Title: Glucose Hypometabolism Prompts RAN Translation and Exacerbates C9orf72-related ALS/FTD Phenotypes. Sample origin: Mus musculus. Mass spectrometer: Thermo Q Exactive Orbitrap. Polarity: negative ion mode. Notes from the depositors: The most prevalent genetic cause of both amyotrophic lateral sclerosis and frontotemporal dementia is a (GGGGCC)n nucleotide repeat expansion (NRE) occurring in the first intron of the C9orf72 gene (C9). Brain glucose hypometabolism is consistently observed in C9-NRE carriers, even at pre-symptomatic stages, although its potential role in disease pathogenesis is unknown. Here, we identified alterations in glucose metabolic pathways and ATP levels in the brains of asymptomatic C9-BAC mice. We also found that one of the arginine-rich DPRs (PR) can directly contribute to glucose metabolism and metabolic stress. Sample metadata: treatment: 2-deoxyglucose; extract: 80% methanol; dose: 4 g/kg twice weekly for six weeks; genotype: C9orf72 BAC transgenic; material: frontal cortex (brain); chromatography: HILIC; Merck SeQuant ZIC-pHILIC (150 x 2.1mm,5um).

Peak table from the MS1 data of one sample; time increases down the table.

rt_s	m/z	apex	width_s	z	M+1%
889	275.017	6.0e4	22	-	-
889	404.043	5.2e4	18	-	-
891	354.061	5.3e4	13	-	-
891	229.954	4.9e4	42	-	-
891	535.084	4.5e4	34	-	-
891	195.906	4.0e4	97	-	-
892	202.943	6.9e4	17	-	-
893	246.062	1.1e5	11	-	-
895	336.898	5.3e4	49	-	-
895	254.991	3.3e4	34	-	-
895	228.051	3.0e4	9	-	-
896	174.947	3.0e5	20	-	-
896	293.045	2.7e5	12	1	10
896	252.924	2.4e5	17	-	-
896	234.913	1.0e5	17	-	-
896	330.901	9.2e4	16	-	-
896	312.891	7.5e4	16	-	-
897	348.912	4.6e4	13	-	-
897	189.040	3.7e4	27	-	-
897	687.106	3.1e4	12	-	-
899	139.970	7.0e4	12	-	-
899	390.913	6.0e4	12	-	-
899	369.590	3.6e4	16	-	-
899	740.187	3.4e4	10	-	-
899	79.957	3.2e4	12	-	-
900	94.981	3.3e5	41	-	-
900	406.902	6.1e4	26	-	-
900	276.931	4.8e4	86	-	-
901	328.044	5.6e4	12	-	-
902	139.015	6.4e4	158	-	-
902	307.080	5.9e4	19	-	-
902	174.954	3.2e4	23	-	-
902	230.987	3.1e4	10	-	-
904	151.040	1.2e5	325	-	-
904	404.962	9.8e4	12	1	18
904	482.939	7.5e4	10	-	-
904	210.931	4.0e4	10	-	-
904	232.924	3.7e4	21	-	-
904	180.981	3.1e4	10	-	-
905	232.979	1.3e5	23	-	-
905	208.934	8.8e4	13	-	-
905	235.953	6.4e4	8	-	-
905	246.991	5.3e4	9	-	-
905	219.051	4.5e4	12	-	-
905	200.986	3.8e4	13	-	-
905	254.981	3.5e4	15	-	-
905	241.086	3.4e4	14	-	-
906	172.958	4.1e5	23	-	-
906	319.063	1.8e5	10	-	-
906	227.101	8.9e4	14	-	-
906	404.131	5.3e4	14	-	-
906	173.957	4.5e4	23	-	-
906	154.947	3.8e4	21	-	-
906	258.921	3.3e4	89	-	-
906	313.185	3.2e4	10	-	-
908	137.035	1.3e5	330	-	-
908	358.054	1.1e5	14	-	-
908	149.024	4.4e4	300	-	-
909	525.019	6.0e4	14	-	-
909	265.057	4.8e4	13	-	-
909	169.098	4.5e4	302	-	-
910	85.029	3.4e5	6	-	-
910	119.040	3.6e4	14	-	-
911	391.021	4.8e4	160	-	-
911	139.051	4.0e4	181	-	-
911	83.025	3.3e4	255	-	-
913	213.026	5.5e4	236	-	-
913	166.054	5.2e4	292	-	-
913	179.045	4.1e4	184	-	-
914	116.035	3.2e5	8	-	-
914	190.948	1.9e5	16	-	-
914	191.007	1.7e5	13	-	-
914	137.003	1.6e5	6	-	-
914	125.900	5.5e4	15	-	-
914	119.039	4.1e4	50	-	-
915	112.985	3.6e5	20	-	-
915	131.035	2.4e5	6	-	-
915	130.051	2.3e5	42	-	-
915	127.004	1.0e5	167	-	-
915	132.982	8.0e4	28	-	-
915	185.082	6.1e4	319	-	-
916	191.027	3.7e5	35	-	-
916	191.088	2.2e5	15	1	8
916	114.019	1.9e5	19	-	-
916	310.978	8.6e4	16	-	-
916	191.004	8.0e4	25	-	-
916	191.037	6.4e4	23	-	-
916	87.020	6.2e4	305	-	-
916	129.022	6.1e4	8	-	-
916	191.384	4.7e4	19	-	-
916	310.966	3.4e4	18	-	-
918	293.997	2.9e5	46	1	23
918	270.102	2.0e5	302	-	-
918	191.034	1.0e5	39	-	-
918	405.028	8.1e4	10	-	-
918	191.001	7.5e4	8	-	-
918	190.659	6.0e4	25	-	-
918	135.031	4.4e4	34	-	-
918	332.960	4.3e4	19	-	-
918	296.997	3.2e4	33	-	-
918	178.051	3.0e4	20	-	-
919	127.015	2.3e5	195	-	-
919	213.001	1.6e5	18	-	-
919	221.066	9.9e4	326	-	-
919	273.022	6.8e4	19	-	-
919	288.988	6.0e4	14	-	-
919	273.010	5.9e4	20	-	-
919	154.087	5.6e4	289	-	-
919	129.030	3.4e4	127	-	-
919	427.010	3.0e4	14	-	-
919	96.987	2.9e4	20	-	-
920	174.992	1.5e5	237	-	-
920	137.003	1.5e5	11	-	-
920	201.025	6.9e4	82	-	-
920	131.071	5.6e4	294	-	-
920	232.988	4.5e4	14	-	-
920	234.158	3.0e4	123	-	-
922	371.974	3.5e5	46	-	-
922	217.016	6.7e4	23	-	-
922	218.006	4.0e4	52	-	-
922	113.061	3.7e4	140	-	-
922	296.990	3.7e4	38	-	-
922	157.006	3.3e4	248	-	-
923	112.999	2.8e5	15	-	-
923	450.948	1.8e5	23	1	26
923	114.936	1.0e5	37	-	-
923	157.087	9.0e4	325	-	-
923	123.056	8.4e4	325	-	-
923	250.986	3.1e4	21	-	-
924	191.012	4.1e5	21	1	7
924	178.044	1.9e5	326	-	-
924	123.902	1.4e5	15	-	-
924	449.952	5.3e4	18	-	-
924	141.056	3.0e4	251	-	-
925	109.041	1.8e5	326	-	-
925	191.091	1.8e5	14	-	-
927	116.035	3.3e5	16	-	-
927	160.061	3.1e4	14	-	-
929	175.024	1.6e5	14	-	-
929	122.033	7.2e4	320	-	-
929	155.035	4.0e4	251	-	-
929	87.045	3.7e4	251	-	-
930	143.035	2.0e5	133	-	-
930	422.087	1.5e5	13	1	18
930	166.051	6.9e4	320	-	-
930	98.967	6.8e4	179	-	-
930	125.900	4.8e4	26	-	-
930	138.031	3.4e4	131	-	-
932	119.039	3.9e4	49	-	-
933	191.091	1.7e5	5	-	-
933	190.952	1.3e5	6	-	-
933	191.039	4.1e4	24	-	-
933	185.118	4.0e4	166	-	-
934	112.985	3.8e5	16	-	-
934	484.048	1.3e5	14	1	24
934	159.066	6.0e4	325	-	-
934	636.178	5.3e4	10	-	-
935	147.030	3.6e5	121	-	-
935	255.107	1.5e5	23	-	-
935	271.081	5.5e4	21	-	-
935	135.031	5.1e4	19	-	-
935	174.101	5.0e4	18	-	-
937	131.082	1.8e5	18	-	-
937	191.088	1.5e5	18	-	-
937	231.532	5.1e4	11	-	-
938	127.015	2.3e5	18	-	-
938	293.063	3.8e4	19	-	-
938	190.989	3.7e4	21	-	-
938	171.020	3.7e4	5	-	-
938	191.048	3.6e4	19	-	-
938	191.044	3.0e4	19	-	-
939	116.035	3.2e5	5	-	-
939	318.511	6.6e4	15	-	-
939	119.030	4.0e4	44	-	-
940	143.071	8.6e4	136	-	-
942	111.020	3.3e5	29	-	-
942	169.050	3.0e4	248	-	-
942	257.176	2.9e4	96	-	-
943	112.999	2.6e5	10	-	-
943	127.015	2.2e5	13	-	-
943	638.030	4.7e4	15	-	-
943	342.960	3.3e4	13	-	-
943	337.110	2.9e4	24	-	-
944	320.978	3.5e5	13	-	-
944	159.985	1.5e5	11	-	-
945	191.012	2.6e5	18	-	-
945	131.035	2.3e5	134	-	-
945	307.080	3.0e4	62	-	-
947	125.900	4.5e4	26	-	-
947	386.033	4.1e4	14	-	-
948	112.985	3.1e5	13	-	-
948	113.036	6.3e4	322	-	-
949	191.090	1.4e5	10	-	-
949	190.947	7.3e4	6	-	-
949	109.029	4.2e4	133	-	-
950	161.009	1.0e5	14	-	-
953	116.035	3.0e5	5	-	-
953	154.965	1.4e5	18	-	-
954	338.988	2.2e5	18	1	8
956	123.902	1.2e5	106	-	-
